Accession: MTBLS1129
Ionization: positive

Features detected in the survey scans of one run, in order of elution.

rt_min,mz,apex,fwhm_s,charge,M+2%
6.40,84.960,1.7e4,4,-,-
6.40,110.008,9.4e3,4,-,-
6.40,140.998,8.5e3,6,-,-
6.40,98.961,7.9e3,7,-,-
6.40,130.966,7.3e3,6,-,-
6.40,371.265,5.8e3,6,2,-
6.40,128.019,4.0e3,4,-,-
6.41,214.089,3.2e4,6,1,-
6.41,158.027,1.8e4,6,-,-
6.41,369.351,1.7e4,7,1,-
6.41,507.299,1.4e4,3,-,-
6.41,90.507,1.3e4,5,-,-
6.41,143.997,8.1e3,4,-,-
6.41,82.014,3.5e3,5,-,-
6.42,61.008,5.9e3,5,-,-
6.42,113.964,3.8e3,8,-,-
6.42,125.085,3.5e3,5,-,-
6.42,287.609,3.9e3,3,-,-
6.43,279.096,8.8e3,3,-,-
6.43,725.554,7.6e3,3,1,-
6.43,782.564,7.3e3,3,1,-
6.43,507.800,6.8e3,4,-,-
6.43,808.582,3.8e3,3,1,-
6.43,629.313,1.3e4,2,1,-
6.43,301.609,1.1e4,3,2,-
6.43,278.604,1.0e4,3,-,-
6.43,581.253,6.5e3,2,1,-
6.43,586.240,5.2e3,3,-,-
6.43,564.260,5.1e3,3,-,-
6.43,548.282,3.6e3,3,1,-
6.43,293.618,3.5e3,3,2,-
6.44,518.756,1.6e4,2,-,-
6.44,536.228,1.5e4,3,1,40
6.44,470.385,1.2e4,2,-,-
6.44,510.274,1.2e4,2,-,-
6.44,268.633,1.2e4,2,-,-
6.44,486.269,7.9e3,9,1,-
6.44,510.769,6.6e3,2,-,-
6.44,366.172,5.0e3,3,2,-
6.44,527.241,4.8e3,2,2,-
6.44,269.616,4.0e3,3,-,-
6.44,516.240,3.5e3,3,1,-
6.44,457.203,2.8e4,2,-,-
6.44,481.930,2.2e4,2,-,-
6.44,491.293,2.1e4,2,2,-
6.44,462.518,2.1e4,2,-,-
6.44,981.580,1.5e4,2,1,24
6.44,502.518,1.5e4,2,-,-
6.44,757.906,1.4e4,2,2,-
6.44,539.279,7.6e3,3,2,-
6.44,778.927,7.1e3,2,2,-
6.44,954.511,6.7e3,2,-,-
6.44,498.765,6.6e3,1,-,-
6.44,261.626,5.2e3,2,2,-
6.44,749.914,4.8e3,1,-,-
6.44,265.253,4.7e3,4,-,-
6.45,419.252,1.9e4,4,-,-
6.45,440.691,1.7e4,1,-,-
6.45,737.905,9.5e3,1,2,-
6.45,489.776,4.6e3,3,-,-
6.45,231.646,3.3e3,1,-,-
6.45,397.272,3.2e4,3,1,-
6.45,919.608,1.9e4,3,1,-
6.45,512.317,1.4e4,3,2,-
6.45,471.296,1.2e4,3,2,-
6.45,941.578,6.6e3,3,-,-
6.45,459.787,4.6e3,3,-,-
6.45,529.294,4.6e3,2,2,-
6.45,590.330,4.1e3,10,1,-
6.45,709.490,4.1e3,15,-,-
6.45,896.511,3.4e3,2,-,-
6.46,512.816,8.9e3,3,2,-
6.46,497.753,7.4e3,3,-,-
6.46,758.926,6.3e3,2,-,-
6.46,272.666,3.2e4,5,-,-
6.46,470.287,1.7e4,3,2,-
6.46,999.592,1.0e4,3,-,-
6.46,737.919,7.9e3,4,-,-
6.46,912.497,7.3e3,3,-,-
6.46,533.843,4.9e3,3,-,-
6.46,977.058,4.3e3,3,2,-
6.46,973.518,3.6e3,3,1,85
6.47,184.073,2.0e4,4,-,-
6.47,939.566,1.3e4,3,1,-
6.47,715.896,9.1e3,4,2,-
6.47,738.944,7.0e3,3,2,-
6.47,894.491,6.9e3,1,-,-
6.47,509.288,6.8e3,4,-,-
6.47,528.363,6.3e3,10,-,-
6.47,282.652,5.9e3,5,-,-
6.47,271.650,4.8e3,3,-,-
6.47,954.520,3.5e3,3,-,-
6.47,936.047,3.3e3,2,-,-
6.47,491.310,2.8e4,4,2,-
6.47,625.454,2.0e4,3,1,-
6.47,526.887,1.5e4,3,-,-
6.47,508.286,1.2e4,4,2,-
6.47,98.984,6.0e3,2,-,-
6.47,872.503,5.6e3,3,-,-
6.47,450.787,5.0e3,4,-,-
6.47,916.060,4.6e3,3,-,-
6.47,802.005,3.9e3,3,2,-
6.47,290.158,3.7e3,11,-,-
6.48,441.047,2.2e4,3,-,-
6.48,442.535,1.7e4,3,-,-
6.48,709.953,7.4e3,4,2,-
6.48,935.531,6.4e3,4,-,-
6.48,934.531,5.6e3,3,2,-
6.48,259.140,5.3e3,4,-,-
6.48,521.829,5.0e3,3,-,-
6.48,696.917,4.5e3,3,2,-
6.48,155.010,4.4e3,4,-,-
6.48,729.938,3.9e3,3,2,-
6.48,660.533,1.8e4,3,1,15
6.48,395.255,1.8e4,4,1,-
6.48,441.193,1.6e4,2,-,-
6.48,479.802,1.3e4,3,-,-
6.48,477.777,9.3e3,2,-,-
6.48,675.916,8.8e3,3,2,-
6.48,931.502,8.6e3,3,1,68
6.48,894.559,8.4e3,2,2,-
6.48,956.061,7.5e3,2,-,-
6.48,507.285,6.8e3,5,-,-
6.48,761.588,6.0e3,9,-,-
6.48,759.974,5.3e3,3,1,-
6.48,854.500,4.6e3,4,1,-
6.48,510.788,3.4e3,4,-,-
6.49,474.229,2.9e4,4,-,-
6.49,460.500,2.2e4,3,-,-
6.49,870.489,2.1e4,3,1,-
6.49,897.556,2.1e4,3,1,33
6.49,694.889,1.7e4,3,2,-
6.49,736.916,1.5e4,3,2,-
6.49,852.480,9.6e3,4,1,-
6.49,914.034,7.8e3,3,1,-
6.49,240.140,7.1e3,3,-,-
6.49,518.774,5.6e3,5,-,-
6.49,399.225,5.3e3,4,-,-
6.49,697.945,3.9e3,2,-,-
6.49,464.758,3.6e3,4,-,-
6.49,686.901,3.5e3,3,2,-
6.49,457.493,3.5e3,2,-,-
6.49,947.575,3.3e3,3,2,-
6.49,449.784,2.0e4,4,-,-
6.49,251.149,1.5e4,5,-,-
6.49,494.218,1.5e4,4,1,-
6.49,728.932,6.7e3,3,2,-
6.49,415.193,5.8e3,5,-,-
6.49,159.947,4.5e3,7,-,-
6.49,905.539,3.9e3,2,2,-
6.49,437.195,3.6e3,33,-,-
6.49,143.953,3.4e3,5,-,-
6.50,476.747,1.6e4,4,-,-
6.50,230.638,1.5e4,4,2,-
6.50,247.630,1.3e4,5,2,-
6.50,451.212,1.1e4,5,-,-
6.50,468.762,5.7e3,4,2,-
6.50,268.127,4.6e3,4,-,-
6.50,506.275,1.5e4,4,-,-
6.50,345.167,4.6e3,5,-,-
6.50,530.324,4.3e3,3,-,-
6.50,566.318,3.9e3,4,-,-
6.51,321.212,1.3e4,1,-,-
6.52,522.252,2.7e4,5,-,-
6.52,548.373,2.3e4,3,1,-
6.52,327.290,8.1e3,4,-,-
6.52,459.247,1.0e4,3,-,-
6.52,539.240,9.4e3,4,1,-
6.52,544.230,3.8e3,4,-,-
6.52,564.299,3.6e3,4,-,-
6.53,594.354,2.5e4,3,1,9
6.53,304.300,2.1e4,3,1,-
6.53,257.601,8.8e3,4,-,-
6.53,305.662,7.9e3,3,2,-
6.53,570.353,6.2e3,3,1,-
6.53,494.317,5.6e3,15,-,-
6.53,498.234,7.8e3,4,-,-
6.54,544.576,2.9e4,4,-,-
6.54,267.645,6.5e3,2,-,-
6.54,300.991,6.3e3,5,1,-
6.54,363.318,4.0e3,4,-,-
6.54,485.264,2.7e4,11,-,-
6.54,629.314,1.4e4,6,1,-
6.54,281.662,8.9e3,3,-,-
6.54,644.262,4.1e3,11,-,-
6.55,637.266,4.6e3,5,-,-
6.55,298.347,3.8e3,3,-,-
6.55,82.014,3.4e3,23,-,-
6.55,468.310,2.5e4,5,1,-
6.55,322.631,1.2e4,6,2,-
6.55,406.273,1.1e4,4,1,-
6.55,623.293,8.7e3,4,1,-
6.55,607.312,8.7e3,11,1,-
6.55,533.386,7.7e3,3,-,-
6.55,621.296,4.4e3,6,-,-
6.55,259.153,4.1e3,3,-,-
6.55,521.306,3.7e3,3,-,-
6.55,355.069,3.7e3,3,-,-
6.55,278.607,3.7e3,5,-,-
6.56,489.280,2.4e4,3,1,-
6.56,289.658,9.6e3,5,-,-
6.56,623.300,8.5e3,5,1,-
6.56,399.176,6.0e3,3,1,-
6.56,353.351,5.3e3,3,-,-
6.56,314.642,5.1e3,5,2,-
6.56,301.610,4.1e3,4,-,-
6.56,371.100,4.0e3,3,1,27
6.56,301.140,4.0e3,4,-,-
6.56,319.137,4.0e3,5,2,-
6.56,448.339,3.7e3,2,-,-
6.56,411.094,9.2e3,3,1,22
6.56,275.158,4.4e3,6,-,-
6.56,331.621,3.3e3,3,-,-
6.57,361.233,1.5e4,30,-,-
6.57,130.967,5.3e3,24,-,-
6.58,562.246,1.0e4,6,-,-
6.58,125.086,3.9e3,3,-,-
6.58,445.334,3.7e3,4,-,-
6.58,342.336,2.1e4,3,1,-
6.58,274.656,1.5e4,5,2,-
6.59,532.337,3.3e4,1,1,-
6.59,491.282,7.2e3,3,2,-
6.59,625.391,6.5e3,32,-,-
6.59,531.285,3.4e3,2,2,-
6.59,512.307,1.5e4,3,2,-
6.60,252.643,2.5e4,3,2,-
6.60,461.233,1.7e4,4,-,-
6.60,448.320,9.0e3,4,-,-
6.60,400.340,3.8e3,2,-,-
6.61,518.321,1.5e4,4,1,-
6.61,504.277,1.1e4,2,-,-
6.61,244.651,5.2e3,2,2,-
6.61,810.595,4.4e3,13,1,-
6.61,488.309,2.1e4,1,-,-
6.61,534.294,3.5e3,4,1,-
6.62,533.387,7.7e3,3,-,-
6.62,502.760,4.7e3,3,1,-
6.62,292.300,2.6e4,4,1,-
6.62,482.235,1.8e4,4,-,-
6.62,243.644,1.7e4,4,2,-
6.62,443.248,1.5e4,4,-,-
6.62,270.609,1.1e4,3,2,-
6.62,441.209,1.1e4,3,1,-
6.62,310.310,9.4e3,4,1,-
6.62,520.234,9.4e3,4,1,60
6.62,565.255,8.3e3,5,1,-
6.62,446.306,8.0e3,4,1,-
6.62,501.231,6.2e3,3,-,-
6.62,244.648,5.2e3,5,-,-
6.62,502.766,5.1e3,4,1,-
6.62,365.304,5.0e3,4,-,-
6.63,273.667,3.2e4,3,2,-
6.63,464.814,2.8e4,3,1,-
6.63,965.563,7.8e3,3,1,-
6.63,505.317,6.7e3,3,2,-
6.63,390.278,5.4e3,4,-,-
6.63,532.382,3.1e4,2,-,-
6.63,525.304,1.9e4,8,1,-
6.63,525.818,7.6e3,3,2,-
6.63,427.305,4.2e3,36,-,-
6.64,586.326,1.2e4,3,-,-
6.64,440.411,1.1e4,3,1,-
6.64,655.331,6.7e3,3,1,-
6.64,570.598,4.5e3,2,-,-
6.64,592.328,4.1e3,3,-,-
6.64,400.304,3.6e3,19,-,-
6.64,548.608,2.2e4,3,-,-
6.64,632.322,1.0e4,3,1,-
6.64,485.278,9.8e3,3,-,-
6.64,285.674,6.8e3,3,2,-
6.64,485.789,5.1e3,3,1,-
6.64,471.327,3.7e3,3,-,-
6.64,265.676,3.4e3,4,-,-
6.65,272.659,6.5e3,3,-,-
6.65,335.639,4.7e3,3,-,-
6.65,253.633,2.7e4,3,2,-
6.65,468.531,1.3e4,3,-,-
6.65,463.213,1.1e4,4,-,-
6.66,450.296,2.7e4,3,1,-
6.66,490.290,2.6e4,3,1,-
6.66,488.358,2.1e4,24,-,-
6.66,375.251,5.5e3,3,-,-
6.66,343.285,3.3e3,3,-,-
6.67,97.992,2.0e4,30,-,-
6.67,736.482,7.2e3,4,1,-
6.67,369.352,2.3e4,13,-,-
6.67,473.264,1.1e4,4,1,-
6.67,617.312,5.8e3,4,-,-
6.67,309.278,4.7e3,3,-,-
6.68,594.307,2.1e4,3,1,5
6.68,283.661,1.2e4,3,-,-
6.68,316.633,8.7e3,3,2,-
6.68,492.345,6.4e3,3,-,-
6.68,611.296,5.3e3,3,1,-
6.68,529.333,5.0e3,3,2,-
6.68,105.109,4.2e3,12,-,-
6.68,308.643,3.7e3,3,2,-
6.69,61.008,6.2e3,30,-,-
6.69,550.310,4.8e3,4,1,-
6.69,506.319,2.2e4,2,-,-
6.70,692.457,6.5e3,4,1,-
6.70,506.810,5.2e3,5,1,-
6.70,389.221,5.1e3,3,-,-
6.70,478.326,3.8e3,8,-,-
6.70,366.319,3.4e3,3,-,-
6.70,349.295,3.0e4,3,-,-
6.70,343.224,9.0e3,3,1,-
6.70,448.316,7.8e3,3,-,-
6.70,504.274,7.7e3,4,-,-
6.70,345.195,3.7e3,3,-,-
6.70,172.111,3.6e3,3,-,-
6.70,246.643,3.5e3,3,-,-
6.70,150.101,3.4e3,6,-,-
6.71,350.325,2.4e4,3,1,-
6.71,252.643,2.0e4,5,-,-
6.71,151.096,1.1e4,3,-,-
6.71,394.351,5.1e3,4,1,-
6.71,440.369,4.5e3,3,1,-
6.71,722.504,4.4e3,5,1,-
6.71,82.018,3.4e3,3,-,-
6.72,454.326,2.3e4,5,-,-
6.72,446.300,6.1e3,2,-,-
6.72,678.475,5.6e3,5,1,-
6.72,244.651,4.2e3,2,2,-
6.72,476.304,3.4e3,5,2,-
6.72,292.300,2.1e4,5,1,-
6.72,228.233,1.6e4,3,-,-
6.72,310.310,7.7e3,5,1,-
6.72,477.288,6.2e3,3,-,-
6.72,570.245,5.8e3,2,-,-
6.72,244.146,4.8e3,6,-,-
6.72,522.243,4.5e3,3,-,-
6.72,390.278,4.1e3,5,1,-
6.73,483.286,2.2e4,3,2,-
6.73,725.554,1.9e4,5,1,15
6.73,464.816,1.6e4,3,1,-
6.73,520.235,8.9e3,5,1,51
6.73,447.217,6.9e3,5,-,-
6.73,478.389,6.2e3,2,1,-
6.73,280.300,3.7e3,3,-,-
6.73,534.288,3.3e3,3,-,-
6.73,530.359,2.3e4,3,-,-
6.73,482.235,1.5e4,5,-,-
6.73,243.647,1.3e4,6,-,-
6.73,443.249,1.1e4,5,-,-
6.73,441.208,9.0e3,5,1,-
6.73,270.609,8.6e3,6,-,-
6.73,965.560,4.8e3,4,1,-
6.73,217.107,4.0e3,3,-,-
6.73,603.535,3.4e3,15,-,-
6.74,245.635,1.6e4,5,2,-
6.74,293.609,7.5e3,4,-,-
6.74,648.431,5.6e3,4,1,-
6.74,452.531,5.4e3,3,-,-
6.74,477.789,3.4e3,4,-,-
6.74,632.221,3.4e3,3,1,-
6.74,474.295,1.4e4,4,1,-
6.74,528.342,4.8e3,3,1,-
6.74,274.165,3.3e3,3,-,-
6.75,506.358,1.6e4,3,1,-
6.75,426.357,1.5e4,4,-,-
6.75,490.259,6.9e3,3,1,-
6.75,634.450,6.4e3,4,1,-
6.75,272.659,3.5e3,5,2,-
6.76,279.092,9.9e3,15,-,-
6.76,590.426,7.3e3,5,1,-
6.76,261.130,3.6e3,14,-,-
6.77,604.404,4.7e3,3,1,-
6.77,128.019,4.4e3,30,-,-
6.78,184.003,6.3e3,18,-,-
6.78,81.522,2.0e4,30,-,-
6.78,494.322,1.9e4,5,1,-
6.78,272.933,3.8e3,16,-,-
6.79,546.399,7.1e3,4,1,-
6.79,73.532,3.3e3,30,-,-
6.79,512.308,1.5e4,3,1,-
6.79,264.644,1.0e4,3,-,-
6.79,677.340,7.0e3,3,1,-
6.79,558.349,5.9e3,4,-,-
6.79,112.978,5.3e3,30,-,-
6.79,156.041,4.6e3,31,-,-
6.79,239.966,4.5e3,22,-,-
6.80,536.370,3.3e4,4,-,-
6.80,485.234,1.0e4,3,-,-
6.80,110.008,9.5e3,29,-,-
6.80,537.348,8.9e3,3,-,-
6.80,287.662,5.5e3,4,-,-
6.80,394.270,5.3e3,3,1,-
6.80,217.107,4.3e3,3,-,-
6.80,301.076,3.7e3,25,-,-
6.80,532.383,3.2e4,17,1,24
6.80,167.012,8.4e3,29,-,-
6.80,123.040,8.2e3,31,-,-
6.80,528.278,5.5e3,3,-,-
6.80,560.380,4.0e3,5,1,-
6.81,449.274,3.2e4,4,1,-
6.81,313.274,1.9e4,5,1,-
6.81,142.977,1.6e4,29,-,-
6.81,523.235,1.4e4,5,-,-
6.81,507.268,1.3e4,5,-,-
